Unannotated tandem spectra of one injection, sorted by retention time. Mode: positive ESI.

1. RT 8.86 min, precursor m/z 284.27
```text
50.48/2.3
69.41/1.9
100.08/1.7
111.11/2.2
115.12/1.9
125.13/1.8
128.53/1.7
143.07/1.9
143.48/1.7
160.18/2.0
165.16/1.9
177.17/2.5
179.07/1.7
182.09/1.7
191.17/1.9
195.17/1.7
205.20/1.7
206.89/2.0
208.95/1.9
209.00/2.1
209.19/1.7
223.17/2.0
223.85/2.6
247.24/3.1
250.12/1.9
251.20/2.2
259.31/2.2
265.25/1.9
271.16/2.2
278.37/1.8
281.59/2.5
282.21/1.8
284.06/1.8
284.16/1.8
284.30/100.0
284.36/2.4
```

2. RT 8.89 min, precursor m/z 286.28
```text
50.62/3.1
102.75/2.5
121.19/2.6
127.15/2.4
135.12/3.7
149.62/3.8
170.16/4.0
179.39/3.1
180.07/2.5
189.15/4.6
201.18/3.0
201.44/3.2
204.78/3.0
208.56/3.0
220.93/5.6
225.11/2.4
237.78/3.3
240.92/2.5
243.89/3.0
245.10/3.3
247.24/3.4
266.26/4.2
267.26/2.6
269.18/2.4
284.29/43.9
284.48/2.3
286.14/2.5
286.31/100.0
```

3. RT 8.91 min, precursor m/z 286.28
```text
47.62/2.4
84.44/4.1
89.14/2.4
92.86/3.0
95.14/2.4
95.69/3.5
101.45/2.8
112.37/2.6
128.89/2.9
134.39/2.6
134.86/2.8
138.54/3.2
138.76/3.2
172.82/3.6
176.08/3.4
177.09/2.5
211.97/2.5
217.50/3.1
217.93/4.0
220.93/6.2
222.19/2.4
224.63/2.6
233.98/3.5
241.14/2.3
241.64/3.1
244.68/3.4
253.66/2.7
280.99/3.4
284.13/3.0
284.26/2.0
284.30/20.7
284.34/5.6
285.98/2.3
286.31/100.0
286.54/1.6
```

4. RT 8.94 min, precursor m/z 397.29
```text
95.08/4.4
131.00/4.6
159.14/5.0
172.12/5.9
243.93/4.4
247.16/5.0
262.93/5.1
267.93/4.1
271.16/3.9
272.20/3.9
292.89/5.2
295.25/6.2
327.23/8.1
328.24/4.2
333.19/5.0
352.86/5.7
354.06/4.8
359.22/6.3
361.31/4.6
364.31/4.3
365.17/4.2
371.19/4.3
377.32/6.3
394.22/4.1
395.23/5.4
397.05/4.2
397.09/5.0
397.21/5.4
397.33/100.0
```

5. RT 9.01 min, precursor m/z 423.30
```text
136.31/7.1
142.49/6.7
149.05/6.7
149.06/6.2
167.01/5.0
169.02/5.4
217.19/5.3
220.92/4.7
220.95/6.7
222.91/5.8
253.84/5.1
288.92/6.0
290.98/4.7
295.19/4.9
313.21/5.8
321.15/7.0
331.21/4.5
333.83/5.0
356.91/4.9
357.14/8.1
358.18/6.8
363.27/6.3
368.35/5.3
383.25/5.4
403.20/5.5
406.12/7.4
413.48/5.5
420.27/5.4
421.23/7.5
423.21/4.7
423.34/100.0
```

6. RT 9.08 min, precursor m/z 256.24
```text
57.82/2.6
63.02/3.2
89.54/3.1
103.08/3.4
113.06/3.4
114.07/2.5
144.25/2.2
153.13/3.1
162.50/2.7
177.09/2.5
180.42/2.2
185.11/3.1
187.04/3.2
189.09/2.9
192.93/4.3
194.05/2.2
196.14/2.7
197.08/2.8
213.94/2.5
220.45/2.5
225.06/2.5
230.11/2.7
231.06/2.2
237.22/2.5
238.25/3.4
239.25/2.4
242.03/2.4
256.15/2.2
256.26/100.0
256.30/10.2
256.58/3.6
```

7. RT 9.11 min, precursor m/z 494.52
```text
99.10/3.4
180.96/2.5
220.93/3.0
240.26/3.1
242.28/2.6
270.31/3.7
288.92/5.0
289.93/2.2
293.02/3.0
303.22/3.2
314.71/4.1
332.14/2.6
337.15/2.7
354.96/3.1
357.15/2.7
381.29/3.0
414.50/2.8
446.14/2.5
452.49/2.6
457.33/4.6
478.52/2.8
491.25/2.6
492.33/3.5
492.55/5.2
494.19/2.4
494.34/3.0
494.47/3.5
494.57/100.0
494.80/2.5
```

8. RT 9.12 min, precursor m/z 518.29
```text
59.29/45.4
206.91/32.4
208.09/39.8
216.18/39.8
226.95/47.2
237.92/34.3
238.07/37.0
242.92/44.4
268.30/40.7
319.95/37.0
332.94/43.5
381.29/39.8
425.83/37.0
441.35/34.3
451.83/34.3
514.29/39.8
515.32/35.2
515.36/50.9
515.55/38.9
516.43/38.9
518.35/100.0
518.56/39.8
```

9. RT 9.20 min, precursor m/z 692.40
```text
139.07/5.1
200.17/5.4
208.23/5.6
223.13/4.0
226.95/7.0
242.11/4.9
256.11/5.6
257.20/4.2
257.23/5.1
261.02/4.3
262.93/4.9
288.93/5.8
319.09/6.4
326.20/4.6
329.17/4.0
332.47/4.7
354.88/4.4
381.30/4.3
387.23/4.2
397.33/4.8
430.98/4.6
445.46/4.4
447.90/5.6
486.87/4.0
519.32/4.9
522.61/4.2
542.72/4.6
556.86/4.3
608.88/4.3
632.42/4.3
654.68/5.1
655.42/4.5
671.59/4.0
677.06/4.1
690.42/4.3
692.47/100.0
```

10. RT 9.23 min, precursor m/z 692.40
```text
178.01/5.8
200.95/6.4
201.16/5.3
216.92/4.8
226.95/16.6
235.22/8.8
277.17/5.3
288.92/4.8
293.90/4.9
296.96/5.2
357.26/5.3
362.92/5.5
376.22/5.9
379.23/6.1
386.24/5.8
387.24/5.6
396.84/5.4
400.89/5.8
424.90/5.4
425.33/6.6
430.91/6.0
447.27/5.4
481.56/8.6
486.88/6.3
488.86/4.9
492.88/5.9
532.31/6.4
556.88/5.6
650.47/4.9
667.21/6.3
688.51/4.9
689.09/5.0
690.40/5.0
692.39/5.8
692.47/100.0
692.57/7.1
```

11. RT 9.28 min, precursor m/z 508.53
```text
127.65/7.9
158.07/6.8
164.91/9.6
165.99/8.5
169.96/7.0
236.88/9.1
256.26/7.5
256.30/9.3
270.32/7.3
338.29/7.3
351.85/9.6
361.23/7.0
371.16/7.0
415.19/11.0
439.31/7.1
445.33/7.0
450.77/10.0
465.79/8.7
490.47/7.7
503.77/7.5
508.52/9.1
508.58/100.0
```

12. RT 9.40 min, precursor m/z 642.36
```text
62.31/8.3
139.53/6.4
204.90/8.8
226.95/19.5
237.14/10.5
247.17/9.0
283.27/6.6
295.24/8.6
297.24/7.9
302.17/7.0
310.91/7.0
318.24/7.0
335.21/8.8
341.27/6.8
343.15/7.0
347.19/8.1
358.28/7.5
362.93/6.4
420.34/7.4
424.91/12.0
444.86/6.6
468.82/7.0
480.28/7.4
527.79/7.9
527.87/7.9
547.28/7.5
551.75/6.8
583.87/7.7
639.10/8.5
639.42/14.5
639.93/12.0
640.05/7.7
640.45/25.4
640.56/6.6
642.42/100.0
642.62/7.5
```

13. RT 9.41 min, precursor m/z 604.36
```text
105.03/6.5
129.02/7.2
135.11/7.3
144.15/8.6
147.67/10.4
183.99/6.6
196.10/6.8
203.09/8.6
226.95/9.1
254.61/8.4
265.94/11.1
270.97/9.3
282.18/6.8
307.16/6.3
330.90/7.0
402.25/7.2
417.31/8.1
417.70/7.3
430.91/6.3
461.30/8.1
462.27/6.6
466.92/7.3
471.79/7.2
478.52/7.3
488.88/10.6
556.39/7.2
557.38/6.6
567.90/6.8
583.31/6.5
601.43/7.0
604.42/100.0
```

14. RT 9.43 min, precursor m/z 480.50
```text
111.09/6.0
144.58/5.3
172.11/5.6
206.20/6.1
223.68/5.7
224.23/4.8
226.95/6.0
235.57/5.5
242.28/5.3
256.31/4.9
283.36/5.7
285.31/5.8
317.80/4.8
340.24/4.7
386.28/4.7
401.11/4.7
419.31/9.9
451.67/5.7
470.71/5.7
477.34/4.9
480.34/20.9
480.55/100.0
```

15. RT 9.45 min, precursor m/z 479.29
```text
79.48/3.1
109.10/3.2
140.07/3.3
168.07/3.4
174.03/3.1
175.89/4.5
216.92/4.4
227.97/4.5
239.15/3.6
243.29/3.6
272.83/3.6
276.79/3.6
283.26/3.5
288.92/3.0
311.28/3.1
321.86/3.0
322.12/3.2
341.95/4.1
354.16/3.1
365.18/3.1
371.16/3.5
382.39/3.1
382.90/3.7
388.22/4.2
415.41/3.0
419.31/7.6
438.74/3.4
452.23/4.6
464.81/3.5
467.05/3.2
471.73/3.1
476.32/5.4
477.32/3.1
479.01/3.0
479.33/100.0
479.46/3.7
```

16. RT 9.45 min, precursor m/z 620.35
```text
174.13/9.0
226.95/8.0
242.92/7.0
263.13/7.2
302.22/7.8
305.16/8.8
309.21/8.8
348.08/8.4
386.72/11.0
394.34/7.2
454.08/7.4
482.85/7.0
483.78/7.2
486.85/9.8
487.22/8.4
488.88/7.0
534.81/10.4
600.46/7.2
604.18/7.0
609.89/7.0
609.93/9.2
617.43/11.6
617.92/12.0
618.42/10.8
618.47/6.8
620.41/100.0
620.50/8.0
```

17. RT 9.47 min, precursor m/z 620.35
```text
117.07/5.8
216.93/6.9
226.95/9.2
263.13/4.8
282.95/5.2
301.21/4.8
309.20/5.9
325.26/5.1
326.31/4.8
335.22/6.3
340.37/7.3
342.02/4.8
356.93/6.1
362.93/5.2
402.23/4.9
430.93/5.4
442.91/5.1
485.06/5.6
486.88/5.4
521.33/4.8
533.18/4.9
553.33/5.2
582.40/5.2
584.45/5.6
585.35/6.8
609.40/5.1
610.43/5.1
617.40/8.8
617.43/7.8
617.47/6.8
618.20/5.8
618.43/5.7
618.54/6.1
618.82/5.2
620.19/6.9
620.41/100.0
```

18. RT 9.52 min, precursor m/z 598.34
```text
183.47/3.7
200.96/4.9
226.95/4.1
235.13/3.7
260.96/3.7
276.15/3.9
285.10/3.7
291.17/4.5
292.96/3.9
296.27/4.6
311.29/4.0
325.09/3.7
362.93/3.6
364.92/3.8
399.25/3.6
411.01/4.0
420.89/4.0
422.87/3.7
424.31/3.9
441.12/4.1
485.11/4.2
516.34/3.7
562.87/4.5
572.99/4.4
587.41/6.6
587.91/3.7
595.37/6.8
595.63/3.7
595.92/9.4
596.42/8.0
596.52/4.7
596.62/3.8
596.83/4.3
598.40/100.0
598.58/3.8
598.67/4.3
```

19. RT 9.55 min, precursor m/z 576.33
```text
144.07/5.5
158.96/6.1
171.20/4.9
226.95/16.5
232.12/4.7
254.14/5.0
269.96/5.5
301.21/4.7
302.17/5.1
322.86/5.1
340.20/5.1
341.19/5.5
362.93/5.1
394.96/6.7
429.19/5.1
430.94/4.7
437.36/7.0
466.54/6.8
507.15/5.5
508.91/5.1
510.74/5.3
515.36/4.9
530.79/5.1
534.12/4.9
555.34/4.9
565.39/5.3
565.90/5.1
565.98/4.9
573.35/5.2
573.40/10.9
573.91/8.7
574.40/14.0
574.48/5.3
576.18/5.9
576.29/5.6
576.38/100.0
```

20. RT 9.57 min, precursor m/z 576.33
```text
158.96/7.0
188.10/9.3
226.95/9.5
237.10/7.8
243.14/10.0
289.94/7.5
302.17/7.5
308.88/6.5
314.76/7.8
321.17/6.0
331.24/7.0
336.26/5.8
357.13/7.3
375.21/7.8
407.21/9.1
437.37/6.8
439.74/6.8
442.89/8.2
450.83/6.0
455.32/5.8
462.41/8.8
482.28/6.7
499.36/6.2
501.42/7.3
507.13/6.3
520.24/6.2
538.24/7.5
540.33/6.3
547.60/7.5
565.21/9.0
565.40/15.8
567.39/6.0
573.38/13.3
574.39/8.8
574.50/8.3
576.38/100.0
```

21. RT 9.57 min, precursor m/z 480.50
```text
151.04/7.7
174.99/4.8
215.25/5.2
225.04/5.2
238.16/5.9
247.09/6.8
256.26/10.3
288.91/6.0
323.23/5.0
325.24/5.7
328.23/7.1
371.16/8.4
383.37/6.4
404.94/4.9
411.12/4.8
425.36/6.7
449.50/6.2
461.79/6.2
463.39/4.9
477.32/5.5
478.60/5.0
478.96/4.9
480.55/100.0
480.81/7.3
```

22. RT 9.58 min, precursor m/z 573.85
```text
177.11/70.7
208.10/82.8
218.92/62.1
221.13/74.2
223.00/86.2
226.96/82.8
227.20/67.3
233.15/72.4
254.14/74.2
254.66/93.1
291.15/100.0
298.25/86.2
303.93/65.5
319.24/74.2
349.78/70.7
357.14/63.8
378.25/62.1
382.84/74.2
385.26/69.0
424.89/69.0
428.31/63.8
430.90/70.7
431.91/75.9
436.84/60.4
437.88/82.8
440.83/62.1
442.30/67.3
450.27/63.8
483.76/75.9
540.84/84.5
570.85/98.3
571.36/74.2
571.42/89.7
573.51/69.0
573.84/77.6
573.90/79.3
```

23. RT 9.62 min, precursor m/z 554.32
```text
111.12/2.6
133.09/2.5
145.08/2.9
216.93/2.8
220.93/3.6
221.14/3.6
226.95/3.5
238.06/2.5
265.14/2.6
276.05/2.6
352.91/3.0
358.77/2.6
401.04/3.4
404.30/2.6
415.26/2.6
455.28/3.6
457.05/2.8
467.81/2.8
475.48/2.8
484.82/2.6
518.33/2.6
518.85/3.2
519.83/2.6
534.87/3.0
543.88/2.9
544.38/3.5
551.29/2.8
551.61/2.6
551.80/2.7
551.89/8.4
552.40/9.6
552.57/2.7
553.99/2.7
554.16/2.8
554.37/100.0
554.52/2.7
```

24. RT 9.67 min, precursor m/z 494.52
```text
127.26/2.0
173.09/2.7
220.94/1.9
226.95/7.9
235.46/2.3
241.10/2.1
241.83/1.8
241.98/2.2
242.28/2.1
243.05/2.3
243.28/2.0
270.31/3.3
288.92/3.3
301.22/1.9
356.91/1.8
357.20/2.6
381.30/2.1
382.30/1.9
397.62/2.7
407.64/2.0
416.35/2.3
424.90/2.0
426.15/2.2
489.56/2.2
492.55/2.9
494.27/2.7
494.47/1.3
494.56/100.0
494.70/2.2
```

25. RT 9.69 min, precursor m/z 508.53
```text
159.91/6.2
171.12/5.2
226.95/5.3
232.13/5.3
242.29/5.6
246.07/5.2
256.30/5.5
270.32/5.6
273.28/4.8
288.92/5.3
302.99/5.1
306.90/9.4
336.77/6.4
363.32/6.4
371.17/4.4
372.16/4.1
390.17/7.3
397.24/8.0
413.25/4.9
419.22/6.2
429.32/6.1
437.83/5.5
449.91/5.7
455.14/5.7
466.82/4.9
469.17/5.1
489.80/4.8
492.72/6.0
505.33/11.3
508.33/10.0
508.49/4.9
508.58/100.0
508.81/4.4
```

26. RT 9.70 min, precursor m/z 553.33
```text
63.50/7.0
107.97/7.6
127.54/7.2
147.92/7.7
185.13/9.2
222.14/6.8
226.95/9.1
249.97/10.4
251.16/8.7
257.03/6.8
283.31/7.0
285.81/7.2
301.71/8.9
302.14/8.3
305.17/6.8
321.07/7.4
352.89/8.5
358.26/9.4
416.87/8.3
419.87/7.4
461.78/8.3
517.24/7.7
520.33/7.2
536.46/6.6
543.89/7.0
547.63/6.6
550.63/17.5
550.89/8.9
551.31/5.3
551.36/11.5
551.62/16.4
553.29/5.5
553.38/100.0
```

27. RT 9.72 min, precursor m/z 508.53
```text
135.02/2.3
137.06/2.6
155.07/2.3
166.09/3.2
167.08/2.3
177.11/2.6
188.10/4.9
221.04/2.3
238.91/2.7
254.15/2.8
255.08/2.4
263.20/2.5
270.31/4.2
283.18/2.4
288.93/2.3
296.20/3.0
314.25/2.3
322.25/2.8
359.28/3.0
363.36/2.6
371.16/2.4
373.21/2.3
441.96/2.5
455.84/2.4
458.80/2.5
463.20/2.3
483.36/2.4
484.24/2.3
499.35/3.3
499.88/2.3
500.37/2.4
506.29/2.4
506.57/4.7
508.26/2.5
508.58/100.0
508.73/2.3
```

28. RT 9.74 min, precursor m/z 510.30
```text
210.12/3.0
226.95/5.8
255.14/3.2
334.31/3.1
373.22/3.3
400.45/3.9
507.14/3.8
507.33/4.3
508.32/3.8
508.37/4.2
508.58/100.0
510.35/53.7
510.58/12.6
```

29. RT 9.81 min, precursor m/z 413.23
```text
109.10/4.6
111.08/4.9
140.96/4.2
160.10/4.4
191.00/4.8
193.02/5.2
209.22/4.3
211.03/4.6
223.18/4.3
226.95/4.4
235.13/5.0
256.65/5.5
263.23/4.9
282.27/5.9
301.14/6.0
326.49/5.2
342.23/4.4
344.14/5.3
371.16/17.8
371.21/4.2
377.38/6.4
381.34/4.8
390.30/5.4
394.40/20.2
405.17/8.3
410.47/37.3
411.10/4.3
411.20/7.7
411.31/18.4
411.47/50.7
412.93/5.3
413.13/4.3
413.20/4.4
413.27/100.0
413.34/3.6
413.47/4.2
```

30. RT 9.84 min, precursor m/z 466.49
```text
226.95/1.2
232.13/1.5
242.29/2.0
243.29/1.2
259.92/1.3
265.14/1.4
268.96/1.2
288.27/1.3
291.17/1.4
332.13/1.2
332.82/1.3
343.34/1.4
348.97/1.2
353.81/1.2
353.85/1.3
356.17/1.3
357.23/1.3
371.97/1.2
379.04/1.5
380.21/1.2
401.15/1.2
401.21/1.2
405.09/1.2
406.93/1.2
424.42/1.2
425.17/1.3
429.12/1.2
430.91/1.4
443.14/1.2
463.79/1.3
464.35/2.4
466.22/1.2
466.32/31.7
466.54/100.0
466.69/1.6
466.82/10.9
```

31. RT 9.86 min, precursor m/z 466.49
```text
95.09/1.6
111.36/1.7
124.08/2.4
158.96/1.6
171.00/1.8
188.53/1.6
200.09/1.5
212.10/1.9
213.18/2.0
221.14/1.7
226.95/1.5
242.29/2.2
243.28/1.6
248.10/1.6
270.33/1.6
330.24/2.0
332.86/1.5
337.44/1.5
345.16/1.7
354.37/1.9
357.15/1.5
397.24/2.7
400.25/1.7
426.26/1.4
436.32/1.8
443.22/2.2
447.63/1.5
463.35/1.4
463.77/1.4
464.26/1.6
464.31/1.6
464.75/1.7
466.32/15.8
466.53/100.0
466.64/1.5
466.82/9.6
```

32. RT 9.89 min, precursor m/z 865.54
```text
62.38/8.1
90.98/8.3
93.07/11.6
161.13/10.1
180.19/8.9
196.07/8.9
226.95/25.3
252.88/12.6
278.21/11.4
308.89/9.1
329.25/13.9
336.93/10.4
343.18/11.8
348.19/8.3
349.54/10.1
362.93/9.3
385.90/8.7
403.18/8.3
404.83/10.4
430.91/12.8
476.33/11.6
523.58/8.3
527.44/9.9
549.42/10.4
566.88/17.2
587.53/9.9
592.81/10.6
660.80/12.0
728.89/8.5
741.81/9.3
764.32/9.1
796.79/13.2
861.70/8.7
865.41/9.3
865.51/8.3
865.62/100.0
```

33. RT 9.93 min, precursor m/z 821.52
```text
103.51/11.6
132.99/8.3
158.96/14.3
169.72/8.9
202.91/7.7
216.93/7.7
226.95/27.2
268.97/8.1
291.19/7.9
295.95/9.6
334.09/7.9
334.30/7.7
362.92/10.4
375.27/8.5
414.79/10.6
419.86/10.2
421.18/8.9
429.24/11.8
430.24/8.3
432.38/8.1
488.81/7.7
498.89/7.7
504.30/9.3
509.58/8.5
524.82/10.8
537.36/8.7
548.88/8.3
553.87/8.5
562.52/9.3
660.80/9.1
676.31/8.9
751.52/8.9
755.94/8.7
812.85/8.5
817.60/7.5
821.60/100.0
```

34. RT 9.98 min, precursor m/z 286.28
```text
84.68/3.1
85.96/3.3
102.42/2.8
107.08/3.0
113.66/2.6
119.00/3.4
122.06/2.9
127.15/3.0
127.54/2.6
134.11/2.4
135.05/2.3
157.94/2.6
158.88/2.7
168.12/2.5
186.08/2.6
191.17/2.3
215.90/2.8
220.93/2.4
222.85/4.1
223.21/3.4
242.95/2.5
249.24/3.0
263.90/2.8
268.30/2.4
280.91/2.4
284.30/16.8
286.18/2.8
286.31/100.0
```

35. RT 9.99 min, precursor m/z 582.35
```text
187.01/7.3
200.95/7.5
226.95/9.3
243.95/10.9
259.92/8.1
268.17/10.1
308.89/7.5
311.93/12.1
330.81/8.7
362.93/6.5
388.86/7.7
396.04/9.7
430.91/11.5
442.85/5.7
446.89/8.1
447.90/7.5
450.81/7.5
454.25/7.9
515.88/8.5
534.77/7.9
572.98/6.9
578.60/9.7
579.38/7.5
579.46/14.5
579.93/8.9
580.36/8.3
582.05/13.1
582.40/100.0
```

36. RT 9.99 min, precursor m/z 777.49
```text
70.17/8.2
174.93/7.4
216.92/9.2
220.94/6.8
226.95/13.0
243.17/8.8
276.96/10.4
301.22/10.4
311.22/8.2
352.80/8.2
356.83/10.4
365.21/7.6
373.10/7.2
378.81/7.8
385.22/7.2
430.91/5.6
444.28/7.6
447.41/8.0
463.40/7.2
505.30/9.2
521.27/11.2
522.59/7.8
523.62/9.0
548.41/7.4
561.35/8.2
600.44/11.8
646.91/8.0
706.10/8.0
773.56/7.2
774.85/12.2
775.50/4.8
775.57/9.2
775.86/10.2
777.39/7.2
777.47/8.2
777.56/100.0
```

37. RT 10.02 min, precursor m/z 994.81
```text
70.81/5.4
207.45/7.0
218.91/5.7
226.95/12.0
230.99/6.9
254.90/6.0
304.90/5.8
310.05/8.2
395.26/7.7
413.26/5.4
430.91/6.3
431.92/5.5
439.13/6.1
448.22/5.4
451.37/10.4
454.59/7.3
518.37/5.5
518.61/8.5
520.58/7.7
522.50/9.2
522.54/8.3
522.60/100.0
523.53/7.3
523.60/53.0
523.84/6.1
524.60/18.5
604.46/5.7
671.36/5.7
674.55/6.3
719.82/7.0
824.16/8.0
825.77/6.9
864.76/7.3
918.74/6.7
992.50/6.1
994.92/17.8
```

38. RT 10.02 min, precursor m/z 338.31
```text
89.34/4.8
100.08/6.0
100.26/4.5
100.60/5.8
109.10/5.2
111.12/6.0
114.09/4.8
121.10/5.3
135.12/6.5
156.15/5.0
164.65/4.9
190.00/5.9
194.20/4.7
199.19/5.0
206.20/4.7
207.21/6.0
220.22/4.4
223.24/4.5
225.12/6.5
237.22/9.2
237.26/5.7
243.82/5.2
254.25/10.3
259.14/4.8
268.26/6.4
282.27/9.1
298.37/6.7
298.86/5.0
303.30/9.3
304.30/5.0
321.31/22.3
322.32/4.2
336.16/5.9
338.34/100.0
```

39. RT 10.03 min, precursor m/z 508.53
```text
144.08/5.3
158.96/4.5
184.89/4.2
196.13/4.0
226.97/3.3
237.11/3.5
256.27/4.6
256.30/7.3
258.28/4.3
270.32/4.0
282.30/3.6
288.93/3.4
306.88/3.0
326.89/3.5
330.21/3.7
355.38/3.9
365.66/4.0
369.23/3.5
374.88/3.4
391.43/3.8
399.15/3.7
413.26/6.1
427.31/3.6
439.13/4.1
460.78/4.5
486.83/3.6
492.54/3.3
505.46/4.8
506.57/6.4
506.76/3.9
508.58/100.0
```

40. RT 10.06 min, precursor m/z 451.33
```text
130.74/2.8
153.18/4.8
156.14/3.3
158.97/4.8
205.67/3.1
226.96/4.0
227.96/3.0
243.94/2.9
249.18/3.8
252.86/3.9
263.15/4.5
266.25/3.4
271.14/4.0
277.17/4.4
301.15/3.5
338.34/2.9
343.13/3.3
344.91/3.5
381.30/2.8
382.17/3.5
392.07/3.4
395.71/3.1
413.26/14.4
414.26/2.8
414.36/2.7
448.27/3.4
449.21/3.8
449.37/3.3
451.22/5.9
451.25/5.2
451.38/100.0
```

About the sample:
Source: Cyanobacteria
Acquired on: maXis
Preparation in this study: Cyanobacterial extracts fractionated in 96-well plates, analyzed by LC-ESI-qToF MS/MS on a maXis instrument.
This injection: method: LC-ESI-qToF MS/MS, maXis
Study: Cyanobacteria
